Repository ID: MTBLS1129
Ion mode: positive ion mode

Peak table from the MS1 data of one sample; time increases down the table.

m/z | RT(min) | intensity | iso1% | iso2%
184.073 | 8.02 | 1.3e4 | - | -
518.355 | 8.02 | 7.1e3 | 28 | -
746.596 | 8.03 | 6.4e3 | 41 | -
763.607 | 8.03 | 4.0e3 | - | -
339.344 | 8.03 | 1.6e4 | - | -
229.139 | 8.04 | 6.9e3 | - | -
422.301 | 8.04 | 5.6e3 | 22 | 16
280.095 | 8.04 | 4.0e3 | - | -
538.424 | 8.04 | 1.8e4 | 29 | -
560.406 | 8.04 | 1.3e4 | 34 | -
666.483 | 8.07 | 4.5e3 | - | -
118.064 | 8.08 | 7.9e3 | - | -
466.534 | 8.08 | 4.9e3 | 35 | -
882.492 | 8.08 | 4.5e3 | 69 | -
564.438 | 8.09 | 7.5e3 | 28 | -
104.107 | 8.09 | 4.9e3 | - | -
730.541 | 8.09 | 4.9e3 | - | -
867.542 | 8.09 | 2.1e4 | 41 | -
586.421 | 8.09 | 8.1e3 | 35 | -
236.070 | 8.09 | 4.4e3 | - | -
744.575 | 8.09 | 4.0e3 | - | -
540.532 | 8.10 | 1.5e4 | 35 | -
740.551 | 8.10 | 4.7e3 | - | -
865.524 | 8.10 | 4.1e3 | - | -
753.581 | 8.10 | 4.1e3 | - | -
893.557 | 8.10 | 4.8e3 | 42 | -
546.393 | 8.13 | 3.8e3 | 38 | -
822.531 | 8.14 | 4.2e3 | - | -
413.266 | 8.14 | 1.8e4 | 22 | -
361.234 | 8.14 | 1.6e4 | 23 | -
339.182 | 8.14 | 1.3e4 | 18 | 35
794.591 | 8.14 | 9.1e3 | - | -
339.287 | 8.14 | 8.3e3 | - | -
147.928 | 8.14 | 5.4e3 | - | -
713.444 | 8.14 | 5.4e3 | - | -
327.224 | 8.14 | 4.3e3 | - | -
721.476 | 8.14 | 4.1e3 | - | -
766.572 | 8.15 | 2.3e4 | 31 | -
625.392 | 8.15 | 2.0e4 | 31 | -
834.596 | 8.15 | 1.8e4 | - | -
380.208 | 8.15 | 1.8e4 | 22 | 35
265.253 | 8.15 | 1.6e4 | 19 | -
783.074 | 8.15 | 1.6e4 | - | -
830.563 | 8.15 | 1.5e4 | 27 | -
835.664 | 8.15 | 1.3e4 | - | -
725.830 | 8.15 | 1.2e4 | - | -
836.611 | 8.15 | 1.1e4 | 38 | -
848.539 | 8.15 | 1.0e4 | 35 | -
876.568 | 8.15 | 9.9e3 | 41 | -
666.479 | 8.15 | 9.8e3 | 38 | -
742.555 | 8.15 | 9.2e3 | 63 | -
740.553 | 8.15 | 9.0e3 | - | -
816.586 | 8.15 | 8.3e3 | 31 | -
560.409 | 8.15 | 8.1e3 | - | -
796.519 | 8.15 | 7.9e3 | 41 | -
878.580 | 8.15 | 7.6e3 | 42 | 15
780.837 | 8.15 | 6.1e3 | - | -
723.814 | 8.15 | 5.9e3 | - | -
437.195 | 8.15 | 5.7e3 | - | -
854.565 | 8.15 | 5.6e3 | 34 | 34
824.552 | 8.15 | 5.3e3 | - | -
739.515 | 8.15 | 5.2e3 | - | -
791.540 | 8.15 | 5.0e3 | - | -
744.579 | 8.15 | 4.6e3 | - | -
793.548 | 8.15 | 4.3e3 | - | -
808.872 | 8.15 | 4.2e3 | - | -
670.422 | 8.15 | 3.8e3 | 24 | -
705.587 | 8.15 | 2.4e4 | - | -
301.076 | 8.15 | 9.1e3 | 17 | -
790.560 | 8.15 | 7.5e3 | - | -
770.503 | 8.15 | 6.0e3 | 41 | 30
764.546 | 8.15 | 4.0e3 | - | -
744.594 | 8.18 | 3.6e3 | - | -
236.070 | 8.19 | 5.5e3 | 13 | -
681.576 | 8.20 | 5.2e3 | 52 | -
293.284 | 8.21 | 4.5e3 | - | -
590.451 | 8.21 | 3.7e3 | 37 | -
199.188 | 8.21 | 7.6e3 | - | -
351.290 | 8.21 | 4.5e3 | 25 | -
293.280 | 8.21 | 4.2e3 | - | -
651.566 | 8.22 | 6.6e3 | 40 | -
768.573 | 8.22 | 6.2e3 | - | -
748.525 | 8.22 | 5.6e3 | - | -
351.286 | 8.22 | 5.2e3 | - | -
194.153 | 8.23 | 1.7e4 | 14 | -
383.204 | 8.23 | 9.3e3 | - | -
472.357 | 8.24 | 4.8e3 | - | -
400.304 | 8.24 | 4.6e3 | - | -
719.629 | 8.25 | 1.2e4 | 43 | 16
280.095 | 8.25 | 4.1e3 | - | -
217.104 | 8.25 | 7.0e3 | - | -
341.305 | 8.26 | 4.1e3 | - | -
706.591 | 8.26 | 6.8e3 | - | -
768.575 | 8.27 | 4.3e3 | - | -
354.284 | 8.28 | 7.3e3 | - | -
336.324 | 8.29 | 2.1e4 | 24 | -
494.567 | 8.29 | 1.1e4 | 37 | 8
437.198 | 8.29 | 3.7e3 | - | -
319.298 | 8.30 | 3.8e3 | 21 | -
568.427 | 8.30 | 8.2e3 | 39 | 10
428.335 | 8.31 | 7.9e3 | 30 | -
359.241 | 8.32 | 6.2e3 | 18 | -
516.388 | 8.32 | 4.7e3 | - | -
357.137 | 8.34 | 8.1e3 | - | -
472.363 | 8.34 | 7.0e3 | - | -
610.577 | 8.35 | 6.1e3 | 34 | -
229.139 | 8.36 | 8.1e3 | - | -
341.304 | 8.37 | 1.1e4 | 22 | -
312.092 | 8.37 | 4.0e3 | - | -
633.151 | 8.39 | 6.6e3 | 53 | 45
220.023 | 8.39 | 5.0e3 | - | -
189.113 | 8.42 | 4.1e3 | - | -
229.142 | 8.45 | 8.4e3 | - | -
776.588 | 8.45 | 7.9e3 | 35 | -
217.107 | 8.46 | 8.6e3 | - | -
732.558 | 8.47 | 2.5e4 | 36 | 21
737.518 | 8.47 | 6.2e3 | 42 | 10
685.435 | 8.48 | 1.5e4 | 39 | 10
567.377 | 8.48 | 8.6e3 | 32 | -
229.139 | 8.48 | 8.4e3 | - | -
280.095 | 8.48 | 4.1e3 | - | -
693.490 | 8.48 | 1.1e4 | 37 | -
217.104 | 8.48 | 9.1e3 | - | -
649.464 | 8.50 | 2.0e4 | 33 | 7
209.203 | 8.51 | 1.7e4 | - | -
284.297 | 8.51 | 1.5e4 | 17 | -
312.329 | 8.51 | 8.4e3 | - | -
366.377 | 8.51 | 5.7e3 | - | -
132.054 | 8.51 | 4.1e3 | - | -
522.596 | 8.51 | 1.6e4 | 34 | 7
709.512 | 8.51 | 1.5e4 | - | -
236.073 | 8.51 | 5.6e3 | - | -
607.390 | 8.51 | 4.3e3 | 52 | -
628.513 | 8.52 | 5.8e3 | - | -
471.333 | 8.52 | 5.1e3 | - | -
601.485 | 8.52 | 9.8e3 | 19 | -
584.488 | 8.52 | 9.5e3 | 34 | 7
473.362 | 8.53 | 1.5e4 | 28 | -
540.463 | 8.53 | 1.1e4 | 34 | 8
512.430 | 8.53 | 9.1e3 | 31 | -
427.304 | 8.53 | 7.5e3 | - | -
229.142 | 8.54 | 8.8e3 | - | -
149.081 | 8.54 | 5.4e3 | - | -
217.107 | 8.54 | 8.8e3 | - | -
261.130 | 8.56 | 9.0e3 | - | -
229.139 | 8.56 | 8.6e3 | - | -
247.167 | 8.57 | 5.5e3 | - | -
638.607 | 8.57 | 4.7e3 | 45 | -
217.104 | 8.58 | 9.9e3 | - | -
165.112 | 8.58 | 4.4e3 | - | -
429.240 | 8.59 | 9.4e3 | 25 | 12
121.028 | 8.59 | 4.7e3 | - | -
149.023 | 8.60 | 1.5e4 | - | -
166.106 | 8.60 | 7.8e3 | - | -
167.032 | 8.60 | 4.5e3 | - | -
280.095 | 8.60 | 3.7e3 | - | -
248.055 | 8.60 | 4.5e3 | - | -
217.107 | 8.62 | 9.1e3 | - | -
401.338 | 8.64 | 7.6e3 | 27 | -
383.204 | 8.64 | 4.7e3 | - | -
425.214 | 8.65 | 8.2e3 | 21 | -
754.535 | 8.65 | 5.8e3 | 37 | -
626.394 | 8.65 | 3.8e3 | 18 | -
234.040 | 8.66 | 2.2e4 | - | -
830.565 | 8.66 | 1.1e4 | 39 | -
832.577 | 8.66 | 6.3e3 | - | -
349.183 | 8.66 | 4.2e3 | 29 | -
804.548 | 8.66 | 1.3e4 | 44 | -
459.302 | 8.67 | 1.3e4 | 30 | 7
481.283 | 8.67 | 6.8e3 | 28 | -
236.070 | 8.67 | 5.1e3 | 17 | -
403.239 | 8.67 | 4.7e3 | 33 | -
136.021 | 8.67 | 4.8e3 | - | -
504.361 | 8.68 | 4.5e3 | 30 | -
220.023 | 8.69 | 6.4e3 | - | -
217.104 | 8.72 | 9.0e3 | - | -
406.264 | 8.74 | 4.1e3 | - | -
550.628 | 8.74 | 1.0e4 | 38 | 8
303.304 | 8.75 | 7.4e3 | 24 | -
236.073 | 8.79 | 3.8e3 | - | -
312.324 | 8.84 | 1.7e4 | 21 | 3
441.297 | 8.86 | 1.2e4 | 25 | -
419.315 | 8.87 | 6.2e3 | - | -
229.142 | 8.90 | 7.4e3 | - | -
520.509 | 8.91 | 1.5e4 | 36 | -
560.500 | 8.92 | 9.9e3 | 38 | -
209.203 | 9.00 | 1.9e4 | - | -
284.297 | 9.00 | 1.9e4 | 21 | -
312.327 | 9.00 | 9.5e3 | - | -
280.097 | 9.00 | 7.6e3 | - | -
310.312 | 9.00 | 6.7e3 | - | -
316.929 | 9.00 | 5.0e3 | - | -
132.054 | 9.00 | 5.0e3 | - | -
149.931 | 9.01 | 1.7e4 | - | -
236.073 | 9.02 | 3.8e3 | - | -
229.139 | 9.06 | 7.5e3 | - | -
455.312 | 9.06 | 4.1e3 | - | -
147.931 | 9.15 | 1.6e4 | - | -
220.023 | 9.18 | 5.0e3 | - | -
270.279 | 9.18 | 4.2e3 | - | -
780.549 | 9.19 | 7.7e3 | 43 | -
759.570 | 9.22 | 5.3e3 | - | -
758.567 | 9.23 | 1.2e4 | - | -
220.023 | 9.26 | 5.5e3 | 14 | -
229.142 | 9.28 | 7.8e3 | - | -
236.073 | 9.38 | 3.9e3 | - | -
429.373 | 9.46 | 6.5e3 | 28 | -
429.368 | 9.46 | 6.0e3 | 30 | -
209.203 | 9.50 | 1.9e4 | - | -
284.296 | 9.50 | 1.8e4 | - | -
332.335 | 9.50 | 1.3e4 | - | -
312.328 | 9.50 | 1.0e4 | - | -
310.312 | 9.50 | 7.6e3 | - | -
316.930 | 9.50 | 5.8e3 | - | -
220.023 | 9.51 | 5.6e3 | - | -
229.139 | 9.52 | 8.7e3 | - | -
569.378 | 9.55 | 4.5e3 | 32 | -
229.139 | 9.60 | 8.5e3 | - | -
220.023 | 9.71 | 5.6e3 | - | -
429.370 | 9.76 | 3.9e3 | 32 | -
229.139 | 9.79 | 8.5e3 | - | -
416.364 | 9.90 | 9.1e3 | 26 | -
236.073 | 9.98 | 4.6e3 | - | -
209.203 | 10.00 | 2.1e4 | - | -
338.341 | 10.00 | 8.7e3 | - | -
280.098 | 10.00 | 8.4e3 | - | -
167.994 | 10.00 | 6.6e3 | - | -
316.928 | 10.00 | 5.8e3 | - | -
229.139 | 10.01 | 1.1e4 | - | -
123.091 | 10.01 | 1.4e4 | - | -
217.104 | 10.03 | 1.4e4 | - | -
406.263 | 10.03 | 4.1e3 | - | -
124.201 | 10.03 | 4.1e3 | - | -
248.055 | 10.03 | 3.9e3 | - | -
220.023 | 10.04 | 6.3e3 | - | -
109.076 | 10.06 | 6.4e3 | - | -
236.070 | 10.09 | 4.8e3 | - | -
722.551 | 10.09 | 5.8e3 | 38 | 11
125.084 | 10.12 | 2.2e4 | - | -
558.483 | 10.15 | 5.7e3 | 38 | -
236.070 | 10.15 | 4.8e3 | - | -
518.491 | 10.16 | 4.1e3 | 37 | -
137.107 | 10.17 | 4.2e3 | - | -
445.365 | 10.20 | 5.2e3 | 37 | -
220.026 | 10.22 | 5.6e3 | - | -
236.070 | 10.23 | 5.7e3 | - | -
149.081 | 10.24 | 5.2e3 | - | -
110.071 | 10.40 | 7.0e3 | - | -
220.023 | 10.47 | 5.8e3 | 17 | 11
138.103 | 10.50 | 8.4e3 | - | -
338.343 | 10.50 | 9.4e3 | - | -
393.211 | 10.50 | 8.3e3 | - | -
280.097 | 10.50 | 7.5e3 | - | -
141.000 | 10.50 | 7.0e3 | - | -
310.312 | 10.50 | 6.9e3 | - | -
205.107 | 10.50 | 4.4e3 | - | -
111.091 | 10.51 | 1.3e4 | 10 | -
150.102 | 10.51 | 6.7e3 | - | -
230.141 | 10.51 | 4.4e3 | - | -
274.273 | 10.51 | 4.3e3 | - | -
724.568 | 10.51 | 1.2e4 | - | -
663.496 | 10.52 | 5.0e3 | 49 | -
370.353 | 10.52 | 4.0e3 | 15 | -
97.076 | 10.53 | 6.4e3 | - | -
437.193 | 10.55 | 9.2e3 | 29 | -
185.115 | 10.57 | 7.8e3 | - | -
879.737 | 10.57 | 4.0e3 | 56 | -
361.234 | 10.58 | 2.2e4 | - | -
359.240 | 10.58 | 1.4e4 | - | -
229.142 | 10.58 | 1.0e4 | - | -
149.931 | 10.58 | 9.3e3 | - | -
326.876 | 10.58 | 9.2e3 | - | -
301.076 | 10.58 | 7.3e3 | - | -
441.297 | 10.58 | 6.2e3 | - | -
447.903 | 10.58 | 5.4e3 | - | -
100.112 | 10.58 | 5.0e3 | - | -
425.214 | 10.58 | 4.8e3 | - | -
337.103 | 10.58 | 4.0e3 | - | -
316.928 | 10.58 | 3.8e3 | - | -
561.410 | 10.58 | 3.7e3 | - | -
165.112 | 10.58 | 2.5e4 | - | -
669.418 | 10.58 | 2.4e4 | 33 | 7
217.104 | 10.58 | 1.4e4 | - | -
121.966 | 10.58 | 1.4e4 | - | -
166.106 | 10.58 | 1.2e4 | - | -
532.383 | 10.58 | 1.2e4 | - | -
148.087 | 10.58 | 1.1e4 | - | -
236.070 | 10.58 | 1.1e4 | 14 | -
713.442 | 10.58 | 1.1e4 | - | -
254.138 | 10.58 | 6.3e3 | - | -
191.129 | 10.58 | 4.6e3 | - | -
204.123 | 10.58 | 4.4e3 | - | -
177.113 | 10.58 | 4.2e3 | - | -
498.901 | 10.59 | 2.4e4 | - | -
702.861 | 10.59 | 2.3e4 | - | -
566.888 | 10.59 | 2.3e4 | - | -
634.876 | 10.59 | 2.0e4 | - | -
770.850 | 10.59 | 1.8e4 | - | -
576.411 | 10.59 | 1.5e4 | - | -
620.436 | 10.59 | 1.1e4 | - | -
189.113 | 10.59 | 9.3e3 | - | -
664.463 | 10.59 | 8.0e3 | - | -
206.138 | 10.59 | 6.3e3 | - | -
213.111 | 10.59 | 5.6e3 | - | -
207.124 | 10.59 | 5.6e3 | - | -
190.107 | 10.59 | 4.9e3 | - | -
162.102 | 10.59 | 4.8e3 | - | -
708.493 | 10.59 | 4.1e3 | - | -
822.528 | 10.59 | 2.4e4 | - | -
393.209 | 10.59 | 2.0e4 | - | -
437.236 | 10.59 | 1.8e4 | - | -
723.496 | 10.59 | 1.7e4 | - | -
432.164 | 10.59 | 1.7e4 | - | -
826.561 | 10.59 | 1.4e4 | - | -
860.603 | 10.59 | 1.4e4 | - | -
816.584 | 10.59 | 1.4e4 | 47 | -
309.089 | 10.59 | 1.3e4 | - | -
896.541 | 10.59 | 1.2e4 | - | -
163.098 | 10.59 | 9.0e3 | - | -
306.892 | 10.59 | 7.9e3 | - | -
721.473 | 10.59 | 6.6e3 | - | -
311.087 | 10.59 | 5.9e3 | - | -
861.622 | 10.59 | 4.2e3 | - | -
494.809 | 10.60 | 2.1e4 | - | -
818.596 | 10.60 | 1.6e4 | 33 | -
385.902 | 10.60 | 1.6e4 | - | -
758.849 | 10.60 | 1.4e4 | - | -
870.542 | 10.60 | 1.2e4 | - | -
858.594 | 10.60 | 1.1e4 | - | -
749.522 | 10.60 | 1.1e4 | - | -
709.583 | 10.60 | 1.0e4 | - | -
854.568 | 10.60 | 9.6e3 | - | -
856.576 | 10.60 | 9.0e3 | - | -
842.528 | 10.60 | 8.3e3 | - | -
268.060 | 10.60 | 8.0e3 | - | -
822.640 | 10.60 | 6.5e3 | - | -
544.338 | 10.60 | 5.0e3 | - | -
386.762 | 10.60 | 2.4e4 | 41 | -
786.887 | 10.60 | 2.4e4 | - | -
770.613 | 10.60 | 2.3e4 | 50 | -
838.627 | 10.60 | 2.2e4 | 37 | -
776.555 | 10.60 | 2.2e4 | 33 | 83
319.194 | 10.60 | 2.1e4 | - | -
779.556 | 10.60 | 2.0e4 | 67 | -
769.552 | 10.60 | 2.0e4 | - | -
395.758 | 10.60 | 1.9e4 | 51 | -
751.050 | 10.60 | 1.8e4 | - | -
321.210 | 10.60 | 1.7e4 | - | -
753.543 | 10.60 | 1.7e4 | - | -
364.257 | 10.60 | 1.6e4 | - | -
717.587 | 10.60 | 1.6e4 | - | -
257.939 | 10.60 | 1.6e4 | - | -
797.627 | 10.60 | 1.6e4 | - | -
764.547 | 10.60 | 1.6e4 | - | -
728.523 | 10.60 | 1.5e4 | - | -
736.586 | 10.60 | 1.5e4 | - | -
731.602 | 10.60 | 1.5e4 | - | -
385.755 | 10.60 | 1.4e4 | 62 | -
764.060 | 10.60 | 1.4e4 | - | -
791.560 | 10.60 | 1.4e4 | - | -
404.786 | 10.60 | 1.3e4 | - | -
383.788 | 10.60 | 1.2e4 | 63 | -
410.762 | 10.60 | 1.2e4 | 49 | -
403.753 | 10.60 | 1.1e4 | - | -
422.762 | 10.60 | 1.1e4 | - | -
730.584 | 10.60 | 1.0e4 | - | -
463.742 | 10.60 | 1.0e4 | - | -
291.888 | 10.60 | 9.4e3 | - | -
750.041 | 10.60 | 8.9e3 | - | -
461.802 | 10.60 | 8.7e3 | - | -
336.219 | 10.60 | 8.6e3 | - | -
476.314 | 10.60 | 8.0e3 | - | -
385.277 | 10.60 | 7.6e3 | - | -
738.531 | 10.60 | 7.1e3 | - | -
599.501 | 10.60 | 7.0e3 | - | -
199.951 | 10.60 | 6.4e3 | - | -
423.766 | 10.60 | 6.2e3 | - | -
773.502 | 10.60 | 6.1e3 | - | -
398.343 | 10.60 | 5.3e3 | - | -
445.819 | 10.60 | 5.2e3 | - | -
526.287 | 10.60 | 4.7e3 | - | -
484.285 | 10.60 | 4.5e3 | - | -
419.309 | 10.60 | 3.7e3 | - | -
343.285 | 10.61 | 2.2e4 | 44 | -
425.310 | 10.61 | 2.1e4 | - | -
603.532 | 10.61 | 2.0e4 | 41 | -
605.550 | 10.61 | 1.9e4 | 39 | -
100.956 | 10.61 | 1.9e4 | - | -
747.595 | 10.61 | 1.8e4 | - | -
700.526 | 10.61 | 1.7e4 | - | -
380.269 | 10.61 | 1.6e4 | - | -
577.518 | 10.61 | 1.6e4 | 38 | -
421.227 | 10.61 | 1.5e4 | - | -
288.916 | 10.61 | 1.4e4 | - | -
242.913 | 10.61 | 1.3e4 | - | -
748.530 | 10.61 | 1.3e4 | - | -
601.518 | 10.61 | 1.3e4 | 38 | -
394.748 | 10.61 | 1.2e4 | - | -
702.547 | 10.61 | 1.1e4 | - | -
716.517 | 10.61 | 1.1e4 | - | -
